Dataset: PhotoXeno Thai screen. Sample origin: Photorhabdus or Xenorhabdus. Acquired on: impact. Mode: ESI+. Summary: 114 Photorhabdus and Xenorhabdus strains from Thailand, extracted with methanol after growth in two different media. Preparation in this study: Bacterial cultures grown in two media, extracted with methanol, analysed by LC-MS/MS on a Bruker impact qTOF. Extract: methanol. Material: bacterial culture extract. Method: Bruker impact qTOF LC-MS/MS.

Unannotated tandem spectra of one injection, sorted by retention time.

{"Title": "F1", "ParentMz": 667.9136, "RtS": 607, "mass": [143.1174, 214.1440, 267.1700, 285.1802, 329.1823, 356.2537, 384.2492, 385.2514, 497.3329, 561.3499], "int": [16, 15, 92, 51, 16, 35, 100, 24, 36, 26]}

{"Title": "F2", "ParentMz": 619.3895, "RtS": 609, "mass": [171.1107, 214.1424, 267.1711, 268.1727, 285.1804, 356.2512, 384.2481, 497.3350, 512.8231, 619.3924], "int": [21, 31, 97, 25, 59, 18, 100, 47, 28, 23]}

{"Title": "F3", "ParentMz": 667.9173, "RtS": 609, "mass": [143.1172, 267.1695, 285.1817, 329.1815, 356.2535, 384.2473, 385.2510, 497.3326, 561.3494, 667.9203], "int": [20, 100, 46, 26, 34, 88, 22, 54, 28, 26]}

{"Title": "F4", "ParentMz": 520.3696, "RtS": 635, "mass": [122.0826, 153.9882, 178.0935, 267.0726, 271.1444, 306.2413, 311.7039, 342.0764, 439.2581, 520.3715], "int": [9, 12, 12, 9, 9, 16, 8, 10, 10, 100]}

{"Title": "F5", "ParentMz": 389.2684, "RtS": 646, "mass": [95.0841, 123.1145, 132.1004, 149.0225, 154.0825, 170.0489, 279.1932, 280.1963, 366.2313, 384.2394], "int": [11, 8, 12, 14, 18, 12, 100, 15, 9, 11]}

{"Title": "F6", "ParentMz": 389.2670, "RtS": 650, "mass": [130.9979, 141.0480, 149.0225, 150.0273, 168.9779, 196.0932, 279.1933, 280.1938, 320.2536, 385.2834], "int": [14, 13, 85, 13, 14, 14, 100, 21, 16, 20]}

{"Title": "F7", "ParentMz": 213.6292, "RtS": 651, "mass": [98.0586, 99.0628, 114.0901, 116.9690, 138.1264, 146.0202, 153.0641, 154.0745, 155.1542, 211.1437], "int": [100, 11, 14, 11, 41, 11, 9, 10, 11, 39]}

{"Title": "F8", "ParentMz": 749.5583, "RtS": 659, "mass": [380.2765, 381.2801, 392.2764, 393.2798], "int": [66, 13, 100, 22]}

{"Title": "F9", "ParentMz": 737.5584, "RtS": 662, "mass": [132.1007, 306.2781, 320.2550, 324.2884, 352.2832, 370.2948, 371.2983, 380.2755, 441.2943, 442.2961], "int": [74, 12, 33, 28, 23, 100, 27, 48, 41, 20]}

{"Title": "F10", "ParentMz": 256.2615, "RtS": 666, "mass": [95.0843, 101.9516, 103.0766, 115.9628, 117.9588, 117.9950, 119.9533, 121.0251, 167.0730, 213.9644], "int": [19, 16, 18, 100, 58, 16, 29, 16, 84, 19]}

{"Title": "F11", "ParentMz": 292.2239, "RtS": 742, "mass": [115.9626, 117.9585, 119.9549, 158.0276, 181.0834, 182.1053, 198.0902, 211.9458, 229.9563, 271.1199], "int": [89, 100, 45, 33, 25, 32, 38, 26, 29, 41]}

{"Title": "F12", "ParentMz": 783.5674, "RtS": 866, "mass": [301.1406, 393.2966, 394.3002, 413.2655, 414.2691], "int": [5, 100, 21, 55, 13]}

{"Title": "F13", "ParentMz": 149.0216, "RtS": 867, "mass": [107.0536, 118.0468, 121.0380, 121.9634, 122.0375, 122.1322, 132.0644, 133.9580, 137.0460, 149.0238], "int": [18, 13, 100, 13, 17, 11, 33, 23, 18, 31]}

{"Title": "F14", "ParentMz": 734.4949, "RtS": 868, "mass": [117.0902, 143.1054, 158.9633, 170.1108, 199.1317, 201.1478, 226.9514, 228.1523, 393.2961, 734.5004], "int": [1, 5, 1, 3, 1, 4, 3, 2, 1, 100]}

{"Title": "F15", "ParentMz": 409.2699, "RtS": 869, "mass": [129.9887, 171.0047, 175.0339, 189.0163, 189.0542, 301.1414, 302.1468, 406.2519, 406.3473, 407.2531], "int": [11, 25, 12, 41, 7, 100, 11, 8, 7, 6]}

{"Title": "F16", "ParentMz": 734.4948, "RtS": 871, "mass": [143.1061, 170.1104, 199.1320, 228.1523, 237.1541, 393.2967, 394.3012, 732.5157, 732.8487, 734.5008], "int": [3, 4, 4, 3, 3, 6, 2, 2, 3, 100]}

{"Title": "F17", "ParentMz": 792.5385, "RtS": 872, "mass": [117.0897, 143.1059, 170.1106, 199.1305, 734.1663, 734.5064, 734.8329, 772.8588, 773.1938, 792.5417], "int": [8, 12, 9, 6, 4, 4, 5, 5, 4, 100]}

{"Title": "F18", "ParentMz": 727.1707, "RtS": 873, "mass": [143.1060, 170.1106, 199.1318, 201.1484, 228.1526, 257.1742, 259.1898, 286.1949, 393.2961, 394.3005], "int": [100, 80, 78, 57, 45, 35, 16, 19, 90, 19]}

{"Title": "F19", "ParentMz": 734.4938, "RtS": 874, "mass": [143.1061, 170.1115, 199.1315, 228.1520, 257.1736, 393.2961, 394.3005, 732.5177, 732.8499, 734.5005], "int": [3, 3, 3, 2, 2, 6, 2, 2, 3, 100]}

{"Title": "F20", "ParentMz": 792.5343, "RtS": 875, "mass": [117.0892, 143.1062, 170.1100, 175.1320, 201.1476, 734.1678, 734.8337, 773.1967, 773.5302, 792.5418], "int": [7, 15, 7, 4, 5, 7, 4, 6, 4, 100]}

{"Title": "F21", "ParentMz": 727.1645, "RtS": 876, "mass": [117.0900, 143.1060, 170.1107, 199.1316, 201.1483, 217.8057, 228.1529, 237.1539, 257.1735, 393.2972], "int": [14, 100, 85, 77, 50, 19, 49, 18, 27, 30]}

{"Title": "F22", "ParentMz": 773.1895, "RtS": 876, "mass": [117.0893, 143.1057, 170.1102, 175.1323, 199.1314, 201.1472, 226.9520, 228.1525, 315.2157, 773.1955], "int": [13, 16, 8, 7, 12, 6, 10, 9, 6, 100]}

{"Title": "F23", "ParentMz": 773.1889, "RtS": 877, "mass": [117.0893, 143.1063, 170.1101, 199.1333, 201.1486, 226.9507, 228.1534, 257.1716, 362.9265, 773.1942], "int": [16, 18, 10, 11, 8, 9, 9, 8, 5, 100]}

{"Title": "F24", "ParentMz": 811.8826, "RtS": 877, "mass": [143.1052, 170.1110, 175.0354, 199.1310, 201.1480, 393.2981, 792.2072, 792.5407, 793.2109, 811.8891], "int": [13, 9, 7, 8, 7, 9, 7, 13, 5, 100]}

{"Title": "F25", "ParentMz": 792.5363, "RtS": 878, "mass": [117.0891, 143.1058, 170.1105, 199.1305, 201.1479, 228.1529, 237.1535, 257.1715, 773.1986, 792.5407], "int": [11, 11, 12, 9, 7, 5, 5, 5, 5, 100]}

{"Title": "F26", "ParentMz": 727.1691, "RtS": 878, "mass": [143.1060, 170.1106, 199.1315, 201.1483, 228.1527, 237.1538, 257.1729, 275.8478, 286.1947, 295.1959], "int": [46, 76, 100, 37, 80, 45, 67, 40, 40, 31]}

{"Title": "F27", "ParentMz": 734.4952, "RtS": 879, "mass": [143.1066, 170.1108, 199.1314, 201.1488, 228.1528, 237.1541, 257.1729, 732.5143, 732.8466, 734.5006], "int": [2, 3, 3, 2, 2, 1, 1, 2, 2, 100]}

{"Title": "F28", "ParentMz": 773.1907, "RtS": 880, "mass": [117.0896, 143.1057, 170.1104, 175.1344, 199.1320, 201.1479, 226.9509, 228.1522, 257.1738, 773.1945], "int": [8, 11, 9, 6, 11, 10, 8, 7, 8, 100]}

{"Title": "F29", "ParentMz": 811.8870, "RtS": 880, "mass": [143.1061, 170.1104, 199.1315, 201.1487, 226.9493, 393.2967, 792.2071, 792.5435, 792.8742, 811.8893], "int": [10, 11, 7, 6, 6, 6, 5, 10, 6, 100]}

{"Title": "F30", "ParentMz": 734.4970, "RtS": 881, "mass": [143.1063, 170.1109, 199.1320, 201.1482, 228.1524, 237.1533, 257.1728, 732.5138, 732.8493, 734.5009], "int": [2, 2, 3, 1, 3, 1, 2, 2, 3, 100]}

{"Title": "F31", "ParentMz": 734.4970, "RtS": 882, "mass": [143.1057, 170.1104, 199.1316, 201.1483, 228.1530, 237.1535, 257.1723, 732.5128, 732.8481, 734.5004], "int": [2, 3, 3, 2, 3, 2, 2, 2, 3, 100]}

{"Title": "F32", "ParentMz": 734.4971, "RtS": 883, "mass": [143.1061, 170.1107, 199.1312, 201.1478, 228.1519, 237.1549, 257.1734, 732.5130, 732.8487, 734.5005], "int": [2, 3, 3, 1, 2, 1, 2, 2, 2, 100]}

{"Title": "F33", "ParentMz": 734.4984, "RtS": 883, "mass": [143.1062, 170.1109, 199.1306, 201.1483, 228.1523, 237.1549, 257.1730, 732.5167, 732.8492, 734.5009], "int": [2, 3, 3, 1, 2, 1, 2, 2, 3, 100]}

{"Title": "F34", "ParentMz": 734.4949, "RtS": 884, "mass": [143.1053, 170.1106, 199.1316, 201.1482, 228.1528, 237.1541, 257.1726, 732.5180, 732.8473, 734.5002], "int": [2, 3, 2, 1, 2, 1, 2, 2, 3, 100]}

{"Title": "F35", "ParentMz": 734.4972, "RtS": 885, "mass": [143.1051, 170.1105, 199.1314, 201.1490, 228.1523, 257.1741, 286.1952, 732.5150, 732.8484, 734.5007], "int": [2, 3, 3, 1, 2, 1, 1, 2, 3, 100]}

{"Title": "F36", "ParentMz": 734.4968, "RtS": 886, "mass": [117.0894, 143.1060, 170.1108, 199.1313, 228.1527, 237.1544, 257.1741, 732.5123, 732.8521, 734.5004], "int": [1, 2, 2, 3, 2, 1, 1, 2, 2, 100]}

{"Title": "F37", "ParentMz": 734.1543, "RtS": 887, "mass": [143.1058, 170.1109, 199.1314, 201.1470, 226.9513, 228.1525, 237.1540, 257.1737, 275.8488, 732.5128], "int": [75, 85, 100, 44, 20, 75, 24, 52, 35, 87]}

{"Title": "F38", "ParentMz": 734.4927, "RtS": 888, "mass": [143.1064, 170.1103, 199.1322, 201.1483, 228.1530, 237.1542, 257.1732, 732.5149, 732.8504, 734.4999], "int": [2, 2, 3, 2, 1, 1, 1, 2, 2, 100]}

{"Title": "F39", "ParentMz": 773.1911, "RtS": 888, "mass": [117.0895, 143.1055, 170.1105, 199.1311, 201.1481, 226.9523, 228.1524, 233.1734, 257.1732, 773.1953], "int": [6, 9, 5, 5, 5, 3, 6, 3, 3, 100]}

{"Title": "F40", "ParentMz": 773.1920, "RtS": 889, "mass": [117.0900, 143.1063, 170.1106, 199.1322, 201.1479, 228.1530, 257.1736, 286.1948, 771.2054, 773.1948], "int": [3, 5, 5, 5, 4, 4, 4, 3, 3, 100]}

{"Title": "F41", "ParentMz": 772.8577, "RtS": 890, "mass": [117.0896, 143.1058, 170.1106, 199.1311, 201.1481, 226.9511, 228.1518, 237.1536, 257.1726, 772.8602], "int": [5, 8, 6, 6, 4, 3, 6, 3, 4, 100]}

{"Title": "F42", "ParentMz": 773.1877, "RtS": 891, "mass": [117.0893, 143.1060, 170.1099, 199.1312, 226.9526, 228.1520, 257.1721, 286.1941, 771.5427, 773.1954], "int": [3, 5, 4, 5, 3, 4, 4, 3, 4, 100]}

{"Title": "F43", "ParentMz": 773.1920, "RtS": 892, "mass": [117.0897, 143.1057, 158.9648, 170.1101, 199.1314, 201.1487, 226.9519, 228.1523, 257.1729, 773.1955], "int": [2, 6, 2, 5, 3, 4, 4, 3, 2, 100]}

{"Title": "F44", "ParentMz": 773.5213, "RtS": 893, "mass": [117.0887, 143.1060, 170.1110, 186.1230, 199.1319, 201.1474, 226.9522, 228.1524, 257.1731, 773.5287], "int": [2, 9, 6, 2, 4, 4, 5, 2, 1, 100]}

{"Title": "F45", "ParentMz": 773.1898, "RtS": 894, "mass": [117.0896, 143.1062, 170.1108, 199.1307, 226.9502, 228.1523, 257.1733, 771.2087, 771.5400, 773.1943], "int": [3, 5, 4, 3, 2, 3, 2, 3, 3, 100]}

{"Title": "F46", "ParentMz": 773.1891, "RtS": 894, "mass": [117.0895, 143.1059, 170.1104, 199.1311, 201.1486, 226.9521, 228.1520, 257.1733, 771.5433, 773.1950], "int": [3, 4, 4, 5, 2, 3, 3, 2, 3, 100]}

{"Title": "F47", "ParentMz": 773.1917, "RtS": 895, "mass": [117.0903, 143.1060, 170.1106, 199.1312, 226.9506, 228.1521, 257.1737, 286.1961, 771.5402, 773.1945], "int": [3, 4, 4, 4, 2, 4, 3, 2, 3, 100]}

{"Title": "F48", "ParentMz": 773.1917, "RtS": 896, "mass": [143.1064, 170.1106, 199.1318, 201.1486, 226.9507, 228.1530, 237.1537, 257.1724, 771.5455, 773.1954], "int": [4, 2, 5, 2, 2, 4, 2, 2, 4, 100]}

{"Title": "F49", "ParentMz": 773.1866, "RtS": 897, "mass": [143.1057, 170.1107, 199.1314, 201.1485, 226.9505, 228.1521, 257.1742, 771.2090, 771.5408, 773.1951], "int": [4, 4, 6, 2, 3, 2, 3, 2, 2, 100]}

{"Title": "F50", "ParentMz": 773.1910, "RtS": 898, "mass": [117.0902, 143.1060, 170.1107, 199.1312, 226.9507, 228.1531, 257.1732, 771.2073, 771.5439, 773.1949], "int": [2, 4, 3, 5, 2, 3, 2, 3, 3, 100]}

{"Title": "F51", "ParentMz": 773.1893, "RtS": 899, "mass": [117.0904, 143.1058, 170.1098, 199.1312, 201.1479, 226.9515, 228.1530, 257.1730, 771.5497, 773.1948], "int": [2, 4, 3, 3, 2, 2, 2, 2, 2, 100]}

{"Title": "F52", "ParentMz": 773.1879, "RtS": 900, "mass": [143.1054, 170.1110, 199.1314, 226.9503, 228.1531, 237.1546, 257.1738, 771.2062, 771.5416, 773.1944], "int": [4, 4, 3, 2, 3, 2, 2, 2, 3, 100]}

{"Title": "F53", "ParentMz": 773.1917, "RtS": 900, "mass": [117.0899, 143.1059, 170.1100, 199.1316, 201.1495, 226.9510, 228.1531, 257.1725, 771.5457, 773.1948], "int": [2, 3, 3, 3, 2, 2, 3, 2, 3, 100]}
